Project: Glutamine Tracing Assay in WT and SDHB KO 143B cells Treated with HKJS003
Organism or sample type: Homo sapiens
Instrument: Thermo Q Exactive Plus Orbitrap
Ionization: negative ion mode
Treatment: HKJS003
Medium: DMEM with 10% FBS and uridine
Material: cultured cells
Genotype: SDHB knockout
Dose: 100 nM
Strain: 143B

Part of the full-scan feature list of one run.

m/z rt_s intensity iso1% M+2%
190.054 193 1.3e6 13 -
353.049 198 5.1e6 20 4
80.964 199 6.3e5 - -
176.038 200 5.4e5 11 -
454.112 211 1.5e6 22 8
166.053 211 9.4e5 - -
135.970 211 9.4e5 - -
80.964 211 6.0e5 - -
132.056 214 9.8e5 - -
226.552 214 6.0e5 23 -
183.066 216 8.4e5 11 -
107.035 219 7.5e5 - -
83.024 221 7.4e5 - -
168.066 224 5.1e5 - -
168.066 227 1.5e6 - -
168.066 232 2.0e6 9 -
83.024 237 1.9e6 - -
91.029 237 6.8e5 5 -
82.028 237 5.8e5 - -
92.024 237 5.4e5 - -
148.051 237 4.9e5 - -
93.033 237 4.8e5 - -
106.040 238 6.2e6 - -
107.035 240 2.2e6 - -
132.056 240 1.2e6 - -
131.035 240 5.9e5 - -
111.019 246 8.7e6 5 -
166.053 246 9.2e5 - -
116.927 247 5.0e5 - -
107.035 248 1.7e6 - -
132.056 248 9.2e5 - -
80.964 248 6.4e5 - -
132.056 253 8.6e5 - -
87.007 259 1.8e6 3 -
220.101 260 4.0e6 - -
106.040 262 6.2e6 - -
107.035 262 2.4e6 - -
83.024 262 1.2e6 3 -
132.056 262 1.2e6 - -
88.039 264 5.3e5 - -
135.970 269 1.1e6 - -
438.218 269 5.0e5 - -
218.103 270 4.7e7 10 1
146.081 270 5.9e5 6 -
322.077 270 5.2e5 13 -
437.214 272 2.7e6 - -
281.099 272 1.4e6 10 2
107.035 272 8.6e5 - -
240.085 273 6.4e5 11 -
166.053 276 9.2e5 - -
307.112 276 1.1e6 14 -
91.029 277 5.1e5 - -
132.056 279 1.0e6 - -
80.964 282 6.4e5 - -
89.023 283 6.3e5 5 -
111.019 286 3.8e6 - -
83.024 286 1.2e6 3 -
112.050 286 8.6e5 - -
106.040 287 6.5e6 6 2
107.035 287 2.4e6 5 -
181.050 287 1.6e6 10 -
145.051 287 1.1e6 - -
131.035 287 7.1e5 - -
166.017 287 5.4e5 - -
120.056 287 5.3e5 - -
118.040 287 5.3e5 - -
130.040 287 5.3e5 - -
157.051 287 4.8e5 - -
462.174 288 1.5e6 21 4
190.071 292 1.6e6 9 -
307.062 292 6.0e5 - -
164.071 293 3.6e7 10 -
243.062 293 1.3e7 10 1
111.019 293 6.2e6 4 2
306.058 293 6.2e6 - -
279.039 293 1.7e6 11 33
569.254 293 5.6e5 - -
408.141 295 3.5e6 19 3
147.044 295 1.1e6 11 -
487.132 295 6.4e5 20 5
555.239 295 6.6e5 - -
166.053 296 8.2e5 - -
89.023 297 2.8e6 - -
107.035 297 2.4e6 5 -
106.040 299 6.1e6 - -
109.040 299 1.3e6 5 -
107.035 302 1.6e6 - -
76.969 305 5.2e5 - -
130.086 306 5.2e5 - -
89.023 308 1.0e8 - -
94.979 309 3.4e6 - -
107.035 310 1.7e6 - -
89.023 312 2.3e8 - -
106.040 313 6.5e6 - -
166.053 313 1.0e6 - -
80.964 313 6.5e5 - -
122.035 313 5.0e5 - -
187.041 315 1.7e7 7 1
186.045 315 4.3e6 - -
87.008 315 9.8e5 - -
91.028 316 1.7e6 12 -
88.996 316 7.2e5 - -
90.026 318 8.2e6 - -
89.026 318 1.7e6 - -
89.015 318 4.8e5 - -
131.083 319 4.1e6 - -
91.027 319 1.5e6 - -
93.033 319 5.3e5 - -
89.023 320 1.9e8 - -
76.969 322 6.4e5 - -
130.086 323 4.9e7 6 -
146.965 323 1.4e6 - -
89.026 323 8.6e5 - -
89.023 326 8.5e7 - -
133.051 328 5.6e5 - -
107.035 329 2.4e6 - -
132.056 330 1.4e6 - -
133.045 332 5.1e5 - -
107.035 333 3.0e6 - -
76.969 333 6.1e5 - -
106.040 335 7.2e6 - -
224.094 335 7.1e6 3 -
134.035 336 6.2e5 - -
121.051 336 5.9e5 - -
107.035 338 3.2e6 - -
133.045 338 1.0e6 - -
134.048 340 2.6e7 - -
89.023 340 2.0e7 3 -
128.034 340 1.0e7 6 -
133.051 340 3.2e6 5 -
133.045 342 1.1e6 - -
76.969 342 6.5e5 - -
89.023 343 1.9e7 - -
131.083 343 5.8e6 7 -
131.090 343 3.0e6 3 -
148.043 345 6.6e6 - -
208.028 346 1.4e6 8 -
82.028 346 7.0e5 - -
136.050 346 5.0e5 - -
148.043 349 7.8e6 8 5
76.969 349 6.5e5 - -
80.964 352 6.2e5 - -
203.082 353 5.9e6 12 -
194.083 353 1.4e6 - -
89.023 355 1.3e7 - -
146.045 359 5.5e6 - -
116.034 359 5.4e5 - -
106.040 361 6.5e6 - -
148.051 361 2.6e6 3 -
137.035 361 5.0e5 - -
136.051 361 4.9e5 - -
189.040 363 5.2e5 8 -
89.023 365 1.2e7 - -
94.979 371 3.9e6 - -
76.969 371 7.3e5 - -
106.040 374 8.8e6 - -
107.035 374 4.1e6 - -
120.056 374 7.2e5 7 -
136.051 374 6.7e5 5 -
83.024 377 1.7e6 - -
243.062 377 8.2e5 - -
89.023 382 9.3e6 - -
151.025 385 3.2e6 6 -
117.074 388 1.3e6 - -
76.969 388 7.2e5 - -
117.068 390 1.2e6 - -
166.053 390 1.1e6 - -
116.071 392 2.8e7 6 -
94.979 392 4.3e6 - -
157.122 392 1.8e6 - -
117.068 392 1.6e6 5 -
106.040 394 7.7e6 - -
107.035 394 3.6e6 - -
136.051 394 5.9e5 - -
130.086 397 5.1e6 - -
172.957 397 1.2e6 - -
76.969 400 7.2e5 - -
119.072 401 5.8e5 - -
132.056 402 2.6e6 7 -
118.040 402 9.5e5 - -
120.056 402 8.2e5 - -
83.024 404 1.3e6 - -
120.069 404 6.6e5 - -
143.107 405 5.0e5 - -
202.048 407 1.2e6 - -
114.055 408 3.2e6 6 -
212.023 408 1.3e6 6 -
119.072 408 1.2e6 - -
93.033 410 5.4e5 - -
180.066 411 3.2e7 10 -
383.123 411 5.2e6 18 3
107.035 411 5.2e6 - -
145.051 411 2.4e6 7 -
83.024 411 2.1e6 - -
354.032 411 1.7e6 14 6
131.035 411 1.4e6 - -
91.029 411 1.1e6 - -
92.024 411 1.0e6 - -
81.044 411 4.8e5 - -
265.044 411 1.0e6 10 1
586.180 411 5.7e5 28 6
405.105 411 5.1e5 - -
106.040 413 1.1e7 - -
109.040 413 2.9e6 4 -
82.029 413 1.0e6 - -
136.051 413 9.5e5 - -
159.067 413 7.9e5 - -
150.066 413 6.9e5 - -
399.097 413 6.8e5 20 8
76.969 413 6.8e5 - -
82.040 413 5.9e5 - -
162.066 413 5.2e5 - -
89.023 417 6.4e6 - -
109.040 417 2.0e6 - -
132.056 418 2.2e6 - -
123.055 418 5.7e5 - -
107.035 420 4.2e6 - -
105.045 420 7.0e5 - -
76.969 425 6.8e5 - -
89.023 434 6.7e6 - -
167.020 434 1.8e6 - -
136.051 434 6.7e5 - -
367.105 437 1.5e6 12 4
323.079 437 8.1e5 9 -
92.927 437 7.0e5 - -
135.029 440 7.7e6 5 1
179.055 440 1.4e6 7 -
215.032 441 2.0e7 7 35
240.089 441 5.1e5 - -
80.916 443 7.6e5 - -
167.020 444 1.1e7 6 1
132.056 444 2.0e6 - -
283.030 444 2.0e6 5 3
319.007 444 9.0e5 14 42
78.918 444 7.1e5 - -
361.008 444 7.1e5 14 6
282.034 444 5.1e5 - -
208.934 446 3.8e6 - -
163.839 446 1.8e6 - -
165.837 446 1.8e6 - -
210.931 446 1.5e6 - -
164.038 446 9.5e5 - -
162.842 447 1.4e6 - -
164.839 447 1.2e6 - -
167.833 447 5.6e5 - -
245.043 447 7.9e6 7 2
232.925 447 1.1e6 - -
288.909 447 5.0e5 - -
157.036 449 3.5e6 - -
148.051 449 8.9e5 - -
312.909 449 8.2e5 - -
136.051 449 7.5e5 - -
286.912 449 1.1e6 - -
289.070 449 5.7e5 16 36
330.919 450 6.7e5 24 39
128.891 451 2.3e6 - -
418.113 451 5.2e5 - -
96.969 453 6.7e6 - -
92.927 453 3.1e6 - -
284.049 453 5.8e5 - -
217.048 454 1.0e7 7 34
285.046 454 2.4e6 4 -
181.071 454 2.4e6 - -
94.924 454 2.3e6 - -
258.921 454 5.9e5 - -
207.068 454 5.4e5 - -
130.888 456 2.9e6 12 -
246.057 456 5.9e5 9 42
198.954 457 1.1e6 - -
165.040 459 1.0e6 - -
96.969 460 7.1e6 - -
98.966 462 2.9e6 - -
129.055 463 5.4e5 7 -
290.088 463 5.0e5 10 -
89.023 464 1.1e7 - -
128.034 464 2.8e6 - -
132.885 464 1.3e6 - -
280.104 465 2.0e6 10 -
287.142 465 5.3e5 - -
361.008 465 4.9e5 13 5
96.969 466 7.2e6 1 -
283.030 466 1.7e6 5 2
319.007 466 1.6e6 15 40
112.984 466 6.1e5 - -
160.061 466 5.7e5 - -
275.054 466 8.2e5 17 -
215.032 467 1.2e8 7 35
308.099 467 1.9e6 6 3
309.096 467 5.7e5 8 -
117.018 467 5.2e5 - -
113.023 470 8.4e5 - -
134.894 470 8.1e5 - -
176.009 473 7.5e5 - -
347.075 473 6.5e5 14 37
118.050 476 3.7e7 4 -
74.023 476 2.0e6 - -
259.091 476 1.2e6 8 -
242.052 476 9.4e5 8 -
131.035 476 8.8e5 - -
135.970 476 6.2e5 - -
306.100 476 1.1e6 12 -
547.170 476 7.3e5 18 -
298.115 477 1.1e7 11 2
106.040 477 7.9e6 - -
107.035 477 3.6e6 - -
195.050 477 3.2e6 - -
130.086 477 2.7e6 - -
132.056 477 1.9e6 8 -
116.071 477 1.7e6 - -
91.029 477 8.5e5 - -
136.051 477 5.8e5 - -
375.154 478 6.7e5 15 6
89.036 480 6.4e5 - -
128.034 482 2.2e6 - -
85.028 482 6.0e5 - -
310.115 482 6.1e5 10 -
237.124 482 5.6e5 - -
154.061 483 1.3e7 7 1
83.024 483 1.4e6 - -
130.061 483 1.4e6 5 -
130.050 483 1.1e6 - -
78.958 483 9.9e5 - -
119.034 483 7.6e5 - -
334.126 483 5.7e5 14 -
367.105 483 1.2e7 13 3
366.109 483 2.9e6 - -
310.126 483 7.4e5 10 -
171.006 484 1.9e7 3 1
179.055 484 2.4e6 - -
292.073 484 1.4e6 9 32
71.012 484 1.3e6 - -
387.165 484 1.0e6 - -
226.048 484 8.8e5 10 2
256.096 485 4.6e6 9 1
302.101 485 3.1e6 10 -
318.096 486 1.0e7 10 2
88.039 486 8.4e6 3 1
242.080 486 4.1e6 8 -
197.021 486 3.7e6 6 -
328.117 486 9.1e5 14 -
131.035 486 8.3e5 - -
136.050 486 6.5e5 - -
428.109 486 6.1e5 12 -
316.117 486 4.8e5 11 18
436.159 486 5.0e5 21 -
89.036 487 2.2e6 4 -
143.034 487 5.5e5 - -
87.007 487 5.4e5 - -
75.007 487 4.8e5 - -
113.023 489 2.1e6 - -
79.956 489 7.3e5 - -
85.028 489 6.4e5 - -
130.086 490 3.0e6 - -
161.045 490 1.1e6 - -
231.098 490 9.4e5 9 -
194.083 490 7.8e5 - -
346.056 490 5.9e5 - -
314.126 490 3.8e6 8 2
409.176 490 2.6e6 10 2
381.110 490 1.6e6 11 -
332.136 492 7.1e6 6 2
152.072 493 2.4e8 - -
145.061 493 9.2e6 - -
101.023 493 1.4e6 - -
76.969 493 6.6e5 - -
124.001 493 5.7e5 - -
439.140 493 2.6e6 10 4
79.956 494 2.1e6 - -
132.045 494 8.0e5 - -
383.100 494 5.0e5 16 -
223.083 495 1.4e6 - -
224.081 496 8.9e5 7 -
286.060 496 8.0e5 - -
271.004 496 7.8e5 - -
152.132 496 7.8e5 - -
168.042 496 6.9e5 - -
121.028 496 5.6e5 - -
465.137 496 4.9e5 10 -
124.006 497 1.1e8 2 5
145.061 497 1.2e7 5 -
327.135 497 1.3e6 - -
218.067 497 9.4e5 - -
127.050 497 8.7e5 - -
80.964 497 6.5e5 - -
125.003 497 5.1e5 - -
249.022 497 1.5e6 - -
152.072 499 3.3e8 0 1
134.061 499 2.1e7 - -
151.069 499 1.4e7 - -
151.075 499 4.1e6 - -
79.956 499 2.2e6 - -
107.078 499 1.5e6 - -
116.050 499 1.2e6 - -
150.065 499 1.0e6 - -
133.058 499 9.7e5 - -
125.006 499 9.6e5 - -
87.039 499 7.5e5 - -
106.040 500 8.4e6 - -
107.035 500 4.4e6 - -
128.034 500 2.9e6 - -
